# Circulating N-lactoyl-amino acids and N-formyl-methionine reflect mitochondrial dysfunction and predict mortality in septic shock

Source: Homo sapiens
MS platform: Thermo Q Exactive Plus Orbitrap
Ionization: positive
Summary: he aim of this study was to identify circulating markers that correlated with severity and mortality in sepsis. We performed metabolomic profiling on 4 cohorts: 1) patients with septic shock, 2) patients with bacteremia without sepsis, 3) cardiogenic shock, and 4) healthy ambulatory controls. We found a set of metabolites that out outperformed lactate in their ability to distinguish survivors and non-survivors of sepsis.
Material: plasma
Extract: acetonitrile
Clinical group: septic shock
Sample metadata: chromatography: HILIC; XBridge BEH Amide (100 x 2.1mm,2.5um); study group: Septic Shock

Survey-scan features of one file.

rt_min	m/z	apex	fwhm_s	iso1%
3.66	709.072	2.6e6	20	-
3.66	717.061	2.6e6	21	14
3.66	340.047	2.3e6	18	-
3.67	265.118	2.4e9	6	14
3.67	130.050	2.3e8	6	5
3.67	248.092	5.8e7	6	15
3.67	91.054	4.5e7	5	5
3.67	84.044	4.5e7	5	4
3.67	287.100	3.9e7	5	13
3.67	247.108	3.4e7	6	14
3.67	129.066	3.2e7	7	5
3.67	147.076	1.8e7	7	6
3.67	551.211	1.7e7	5	25
3.67	136.076	1.7e7	6	10
3.67	323.171	1.5e7	11	17
3.67	364.161	1.5e7	7	21
3.67	303.074	5.1e6	5	10
3.67	529.228	4.1e6	5	24
3.67	171.076	4.0e6	7	9
3.67	219.113	3.5e6	6	13
3.67	468.223	2.6e6	6	22
3.69	182.081	2.7e7	6	9
3.69	302.123	1.5e7	6	13
3.69	404.101	5.5e6	6	18
3.69	335.067	5.5e6	5	-
3.69	269.059	4.5e6	6	-
3.69	593.333	3.6e6	5	23
3.69	189.033	2.6e6	5	-
3.71	313.085	1.5e8	5	14
3.71	84.044	2.0e7	5	9
3.71	100.050	9.0e6	9	5
3.71	157.061	3.7e6	3	-
3.71	208.043	3.3e6	5	-
3.71	358.113	3.2e6	6	14
3.71	190.107	3.1e6	5	-
3.71	199.083	2.7e6	13	-
3.71	181.072	2.3e6	11	9
3.73	169.061	3.1e7	7	7
3.73	88.087	2.5e7	5	4
3.73	536.133	9.1e6	5	23
3.73	244.064	6.9e6	5	10
3.73	304.212	5.2e6	8	15
3.73	255.097	4.6e6	5	12
3.73	456.332	3.6e6	6	24
3.73	232.100	2.4e6	7	14
3.75	130.061	2.3e7	8	4
3.75	394.172	1.1e7	6	18
3.75	340.040	3.5e6	5	20
3.77	287.106	1.8e7	7	13
3.77	175.071	9.9e6	7	7
3.79	286.140	9.4e7	7	13
3.79	424.244	7.5e7	6	24
3.79	121.028	2.7e7	5	5
3.79	196.060	1.3e7	5	11
3.79	296.070	7.4e6	5	14
3.79	302.117	3.3e6	7	14
3.79	271.092	3.2e6	8	13
3.79	357.075	2.6e6	6	21
3.79	364.196	2.4e6	7	14
3.81	160.133	3.9e8	6	9
3.81	142.123	5.4e7	7	9
3.81	255.226	4.7e7	7	12
3.81	568.215	2.6e7	6	31
3.81	188.128	1.8e7	7	10
3.81	143.107	6.8e6	7	8
3.81	472.211	5.6e6	6	25
3.81	124.112	3.3e6	5	7
3.81	125.096	2.6e6	6	-
3.83	274.119	4.8e6	6	15
3.83	372.104	4.2e6	6	15
3.83	506.123	3.3e6	5	23
3.85	773.903	1.9e7	5	20
3.85	672.830	3.8e6	7	16
3.87	279.090	9.2e6	7	14
3.87	631.803	8.1e6	6	12
3.87	464.112	4.5e6	6	25
3.87	162.055	3.4e6	5	8
3.89	785.903	1.1e7	6	23
3.89	436.244	6.4e6	7	22
3.89	246.170	3.3e6	9	15
3.91	172.133	3.3e8	7	10
3.91	154.123	2.4e7	7	9
3.92	194.115	2.7e6	7	10
3.98	158.027	1.3e7	5	6
3.98	100.076	7.4e6	5	5
3.98	174.112	5.3e6	5	9
3.98	273.090	2.7e6	6	10
4.00	118.123	3.2e6	6	7
4.02	522.154	2.9e7	5	25
4.06	350.163	7.2e7	12	19
4.06	175.071	6.6e7	8	6
4.06	205.097	3.1e7	7	11
4.06	390.122	3.0e7	6	18
4.06	188.071	2.1e7	7	11
4.06	560.306	6.6e6	6	27
4.06	462.197	2.2e6	5	19
4.08	271.075	3.2e6	5	13
4.08	285.144	2.6e6	5	-
4.08	351.031	2.2e6	5	-
4.10	276.017	1.0e7	5	10
4.10	287.160	4.5e6	5	12
4.10	293.044	2.7e6	5	-
4.12	166.086	1.8e8	7	10
4.12	120.081	7.6e7	7	8
4.12	192.105	1.6e7	6	8
4.12	175.078	9.3e6	6	8
4.12	851.005	6.3e6	6	30
4.12	103.054	5.7e6	7	8
4.12	302.117	2.2e6	7	12
4.14	235.173	4.0e7	6	11
4.14	281.113	3.6e7	6	14
4.14	209.092	7.4e6	7	11
4.14	702.952	6.2e6	6	20
4.14	358.113	3.4e6	13	17
4.14	455.177	3.3e6	5	20
4.14	446.192	3.2e6	5	25
4.14	472.211	2.6e6	5	28
4.14	685.925	2.3e6	6	18
4.16	300.138	1.2e7	9	13
4.16	86.096	8.9e6	6	-
4.16	303.095	8.0e6	5	16
4.16	584.260	6.8e6	5	34
4.16	256.148	2.8e6	10	13
4.16	339.166	2.7e6	5	18
4.18	304.154	7.4e7	8	18
4.18	591.317	8.2e6	7	35
4.18	232.154	6.2e6	7	11
4.20	331.143	9.0e6	8	13
4.20	74.071	6.9e6	6	2
4.22	246.108	3.2e7	6	10
4.22	455.121	2.3e6	14	22
4.24	132.102	1.8e8	6	0
4.24	86.096	5.4e7	6	5
4.24	190.144	2.4e7	6	10
4.24	133.105	1.2e7	6	2
4.26	908.956	5.3e7	6	27
4.26	942.940	4.1e6	7	33
4.26	100.993	2.7e6	5	-
4.28	88.319	2.0e7	5	-
4.28	86.427	7.6e6	5	-
4.28	88.317	4.7e6	5	-
4.28	265.118	3.6e6	5	16
4.30	794.889	4.1e8	8	20
4.30	777.862	1.5e8	8	19
4.30	371.064	6.4e6	6	17
4.31	86.427	8.3e6	6	-
4.31	835.913	3.5e6	12	23
4.33	391.117	5.6e7	5	17
4.33	198.058	3.5e7	6	9
4.33	88.319	2.2e7	8	-
4.33	94.065	1.8e7	3	-
4.33	374.090	8.6e6	5	14
4.33	505.185	3.8e6	8	25
4.35	536.181	1.7e7	8	22
4.35	202.119	1.6e7	9	8
4.35	432.143	2.6e6	7	21
4.35	276.181	2.6e6	6	14
4.35	396.072	2.5e6	6	14
4.37	244.064	3.6e7	5	10
4.37	422.111	4.3e6	6	20
4.37	220.118	3.4e6	5	-
4.39	246.108	8.7e7	7	10
4.39	188.092	3.3e7	5	8
4.39	182.081	1.0e7	5	10
4.39	375.140	5.3e6	5	14
4.39	114.066	5.2e6	9	5
4.39	114.055	3.4e6	9	5
4.39	358.113	2.7e6	5	14
4.41	304.154	3.6e7	7	18
4.41	100.076	1.9e7	3	6
4.41	160.097	8.4e6	6	6
4.41	489.208	4.5e6	5	21
4.41	305.087	4.5e6	5	16
4.41	380.095	3.3e6	5	15
4.41	319.186	2.9e6	7	15
4.41	327.068	2.3e6	5	-
4.45	132.102	1.2e8	7	7
4.45	86.096	5.2e7	5	6
4.45	198.076	1.4e7	6	9
4.45	465.136	3.7e6	6	20
4.45	215.103	3.4e6	6	10
4.45	158.081	3.2e6	5	-
4.47	172.097	7.6e6	5	9
4.49	86.060	4.6e6	5	-
4.49	129.102	2.3e6	6	6
4.51	230.085	4.7e7	6	10
4.51	86.060	3.0e7	4	7
4.51	185.027	9.4e6	6	9
4.51	492.143	5.9e6	8	23
4.51	162.076	3.4e6	6	6
4.51	74.071	3.3e6	6	-
4.51	104.107	2.7e6	4	-
4.53	86.060	4.4e7	4	5
4.53	146.081	2.2e7	6	6
4.53	168.063	1.4e7	6	6
4.53	190.107	6.0e6	5	9
4.55	221.158	3.0e7	6	11
4.55	331.143	1.8e7	5	13
4.55	218.139	5.5e6	6	11
4.55	528.211	2.9e6	6	26
4.55	158.118	2.2e6	6	7
4.57	150.058	2.9e7	7	6
4.57	133.032	7.1e6	7	5
4.57	344.134	3.7e6	7	19
4.57	926.912	3.3e6	7	26
4.57	104.053	2.7e6	6	-
4.57	175.071	2.5e6	6	6
4.57	178.090	2.2e6	6	-
4.59	246.095	2.5e6	5	-
4.59	262.038	2.5e6	9	11
4.59	224.113	2.2e6	5	8
4.61	372.176	3.2e6	6	22
4.61	558.163	2.3e6	13	-
4.65	257.147	6.6e6	6	10
4.67	118.086	6.4e8	7	0
4.67	144.102	1.4e8	8	0
4.67	235.165	8.4e7	6	10
4.67	261.181	3.7e7	5	13
4.67	119.090	3.6e7	7	2
4.67	221.186	3.0e7	7	11
4.67	140.068	1.3e7	7	4
4.67	247.202	1.1e7	6	13
4.67	536.181	6.5e6	11	26
4.67	287.196	5.4e6	5	13
4.69	145.105	1.1e7	8	2
4.69	130.086	3.5e6	6	7
4.71	211.071	4.1e6	6	9
4.71	202.155	3.2e6	6	6
4.73	176.139	7.9e6	7	8
4.73	271.075	2.6e6	9	13
4.73	348.069	2.5e6	8	15
4.75	104.107	3.6e8	13	0
4.75	94.065	1.3e7	6	7
4.75	417.161	3.0e6	6	19
4.77	375.140	4.3e7	7	17
4.77	539.187	2.5e7	6	29
4.77	380.095	2.4e7	7	16
4.77	105.110	2.0e7	9	3
4.77	358.113	4.4e6	7	16
4.77	396.069	3.7e6	6	15
4.77	737.201	2.9e6	6	30
4.78	182.081	7.2e7	6	9
4.78	165.055	5.9e6	6	10
4.78	136.076	5.6e6	7	8
4.78	104.104	2.8e6	6	-
4.78	416.166	2.5e6	7	-
4.78	104.111	2.3e6	6	-
4.78	123.044	2.3e6	6	-
4.80	509.177	2.4e7	6	25
4.80	286.129	3.8e6	6	16
4.80	132.044	3.0e6	9	8
4.82	138.055	2.9e8	6	0
4.82	139.058	2.2e7	6	3
4.82	246.108	2.0e7	7	9
4.84	350.084	3.5e7	8	-
4.84	344.134	2.8e6	6	-
4.86	345.129	2.5e8	7	15
4.86	152.071	1.8e8	7	8
4.86	445.182	1.5e8	6	20
4.86	328.103	1.0e8	7	15
4.86	386.155	2.2e7	7	15
4.86	110.060	2.0e7	7	6
4.86	655.198	1.5e7	6	32
4.86	475.192	3.4e6	7	26
4.86	175.071	2.7e6	6	-
4.88	160.097	4.3e7	6	8
4.88	72.081	2.5e7	6	5
4.88	155.081	3.2e6	6	7
4.90	212.103	1.1e7	5	7
4.90	453.117	1.1e7	7	17
4.90	373.160	8.9e6	6	17
4.90	286.092	2.8e6	6	-
4.92	126.022	4.4e7	6	2
4.92	72.081	1.4e7	6	9
4.92	145.134	2.7e6	7	7
4.92	158.081	2.6e6	5	-
4.94	171.076	1.4e8	6	8
4.94	162.112	1.1e7	5	7
4.94	498.172	3.4e6	6	24
4.96	104.071	2.7e7	6	4
4.96	116.071	4.7e6	6	-
4.98	204.123	3.2e8	5	10
4.98	207.142	1.1e8	5	9
4.98	85.028	3.1e6	6	-
5.00	229.155	2.7e8	6	12
5.02	95.060	7.3e6	7	5
5.02	508.150	6.8e6	7	28
5.04	171.076	5.7e7	6	-
5.04	443.166	5.2e7	7	21
5.04	212.103	1.9e7	5	8
5.04	130.086	1.2e7	7	6
5.04	104.107	5.0e6	7	-
5.04	381.166	2.8e6	5	17
5.06	116.071	8.2e8	7	0
5.06	117.074	4.7e7	7	2
5.06	137.071	2.0e7	7	7
5.06	70.065	1.8e7	8	8
5.06	199.069	7.6e6	5	-
5.06	366.058	7.6e6	19	13
5.06	351.088	6.3e6	6	-
5.06	530.132	5.9e6	7	29
5.06	226.069	4.4e6	5	-
5.06	288.084	4.3e6	5	-
5.06	211.069	3.4e6	5	-
5.06	290.139	3.2e6	10	21
5.06	255.095	2.6e6	5	-
5.06	160.108	2.4e6	6	-
5.07	205.068	1.9e8	6	6
5.07	241.155	2.4e7	6	13
5.07	230.114	2.7e6	6	-
5.07	221.042	2.6e6	6	-
5.07	173.092	2.5e6	6	-
5.09	197.053	6.6e6	6	-
5.09	183.086	5.1e6	8	7
5.09	182.081	3.3e6	12	-
5.09	576.161	3.3e6	6	26
5.09	373.070	2.4e6	6	17
5.11	231.055	5.2e7	7	8
5.11	249.065	1.6e7	6	7
5.11	174.124	1.2e7	6	9
5.11	497.122	5.7e6	5	17
5.11	176.128	4.1e6	6	8
5.11	236.095	2.9e6	6	-
5.11	190.059	2.4e6	7	-
5.11	406.117	2.3e6	6	-
5.13	141.066	2.4e8	5	7
5.13	157.061	3.3e7	6	6
5.13	198.087	2.1e7	5	8
5.13	282.120	1.6e7	6	14
5.13	271.047	5.5e6	6	7
5.13	130.086	5.0e6	7	-
5.13	96.044	4.5e6	6	-
5.13	240.095	3.0e6	5	-
5.13	218.114	2.9e6	5	-
5.13	111.055	2.3e6	7	-
5.15	204.134	1.1e8	6	8
5.15	147.047	8.9e7	6	6
5.15	164.074	7.0e7	6	6
5.15	272.076	2.6e7	6	12
5.15	248.149	2.2e7	6	11
5.15	123.055	6.2e6	6	-
5.15	119.016	3.7e6	6	-
5.15	184.072	3.6e6	6	-
5.15	478.113	2.7e6	5	-
5.17	203.053	4.8e7	8	7
5.17	209.073	2.7e7	8	-
5.17	390.085	1.1e7	5	16
5.17	343.059	6.4e6	5	-
5.17	198.097	6.1e6	7	7
5.17	412.067	4.4e6	6	18
5.17	214.053	4.0e6	5	-
5.17	180.087	3.0e6	7	-
5.17	244.079	2.3e6	10	9
5.19	247.093	2.5e8	5	10
5.19	458.202	3.2e6	6	-
5.21	246.080	4.7e8	6	10
5.21	138.091	5.2e7	6	9
5.21	110.097	2.7e7	6	7
5.21	94.041	1.8e7	5	6
5.21	139.099	6.1e6	6	9
5.21	326.087	4.0e6	5	-
5.21	463.157	3.4e6	5	21
5.23	104.071	2.3e7	13	4
5.23	277.089	3.9e6	6	10
5.23	164.092	3.5e6	6	7
5.25	106.086	2.4e7	6	5
5.25	146.092	1.4e7	6	6
5.25	343.064	1.0e7	3	15
5.25	344.145	4.8e6	5	-
5.25	283.140	2.3e6	5	-
5.27	402.126	6.5e6	8	17
5.27	413.142	5.4e6	5	15
5.27	240.062	4.2e6	5	11
5.27	127.050	4.0e6	6	6
5.27	263.074	3.8e6	6	11
5.27	132.077	3.7e6	6	-
5.27	202.082	3.3e6	5	-
5.29	269.125	2.7e7	5	12
5.29	302.142	3.2e6	5	-
5.29	205.118	2.3e6	7	8
5.30	169.036	6.1e6	5	-
5.30	245.161	5.5e6	6	12
5.30	215.139	2.4e6	20	10
5.32	122.081	2.3e8	5	4
5.32	346.222	2.5e7	5	19
5.32	512.216	2.3e7	9	26
5.32	449.159	1.5e7	5	20
5.32	303.101	1.2e7	6	13
5.32	256.612	5.9e6	8	25
5.32	131.118	5.6e6	8	7
5.32	406.117	3.9e6	5	-
5.32	417.198	2.8e6	6	22
5.32	242.048	2.2e6	5	-
5.34	494.202	5.4e7	6	27
5.34	344.207	2.3e7	5	20
5.34	492.174	5.1e6	5	20
5.34	114.091	2.8e6	8	7
5.34	531.182	2.2e6	5	23
5.34	161.092	2.2e6	5	-
5.36	273.108	1.7e7	5	12
